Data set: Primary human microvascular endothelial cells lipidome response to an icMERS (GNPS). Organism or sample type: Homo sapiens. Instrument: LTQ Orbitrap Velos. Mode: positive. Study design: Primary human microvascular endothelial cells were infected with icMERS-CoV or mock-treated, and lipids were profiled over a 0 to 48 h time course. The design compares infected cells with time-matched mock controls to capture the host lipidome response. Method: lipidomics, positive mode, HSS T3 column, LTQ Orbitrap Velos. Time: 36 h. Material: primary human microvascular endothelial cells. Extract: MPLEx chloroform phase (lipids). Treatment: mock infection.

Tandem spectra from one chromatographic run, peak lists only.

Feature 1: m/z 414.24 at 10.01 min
mz:
267.243; 297.117; 309.326; 313.320; 325.216; 339.333; 340.297; 351.338; 353.430; 356.324; 357.197; 358.279; 368.363; 369.261; 379.334; 395.365; 396.343; 397.314
intensity:
6; 7; 7; 7; 5; 7; 6; 12; 8; 11; 8; 9; 8; 30; 25; 14; 71; 100

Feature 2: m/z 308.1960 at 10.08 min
mz:
102.091; 207.113; 224.140; 290.187; 291.171; 308.198
intensity:
3; 55; 35; 4; 3; 100

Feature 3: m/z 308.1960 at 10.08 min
mz:
207.128; 224.146; 225.093; 290.189; 291.181
intensity:
100; 44; 12; 10; 16

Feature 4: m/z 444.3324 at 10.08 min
mz:
121.065; 133.086; 147.081; 165.091; 177.113; 209.118; 227.128; 233.190; 271.155; 277.217; 315.181; 427.306
intensity:
37; 56; 7; 49; 10; 24; 7; 18; 6; 30; 100; 10

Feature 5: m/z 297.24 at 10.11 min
mz:
99.127; 140.159; 155.139; 175.102; 233.247; 251.231; 261.256; 279.260
intensity:
11; 8; 5; 5; 9; 11; 11; 100

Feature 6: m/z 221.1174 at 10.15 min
mz:
125.060; 133.065; 133.101; 135.081; 137.060; 147.081; 149.096; 151.076; 151.112; 161.096; 165.055; 165.091; 175.112; 179.107; 193.123; 203.144; 221.118
intensity:
1; 1; 1; 1; 7; 3; 1; 4; 2; 1; 20; 3; 4; 6; 15; 3; 100

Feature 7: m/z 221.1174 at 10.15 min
mz:
151.177; 163.124; 165.039; 179.135; 193.097; 203.091
intensity:
9; 8; 100; 5; 19; 41

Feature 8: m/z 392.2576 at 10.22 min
mz:
207.114; 308.198; 309.201; 374.245; 392.255
intensity:
7; 100; 4; 44; 23

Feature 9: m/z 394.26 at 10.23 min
mz:
281.196; 282.201; 308.198; 309.201; 310.203; 376.250; 394.263
intensity:
11; 6; 12; 39; 100; 54; 40

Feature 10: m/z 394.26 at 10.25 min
mz:
309.222; 310.234; 374.358; 375.374; 376.272
intensity:
10; 11; 7; 44; 100

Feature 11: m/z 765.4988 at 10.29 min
mz:
277.197; 374.280; 390.382; 392.405; 580.608; 663.527; 669.734; 705.528; 707.625; 730.624; 733.661; 735.280; 736.074; 747.729; 748.672; 756.583; 757.253
intensity:
4; 12; 5; 6; 33; 22; 5; 44; 5; 13; 6; 16; 100; 44; 47; 18; 5

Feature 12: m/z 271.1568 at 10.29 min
mz:
93.070; 121.029; 121.065; 149.060; 165.091; 243.102
intensity:
4; 17; 34; 100; 6; 7
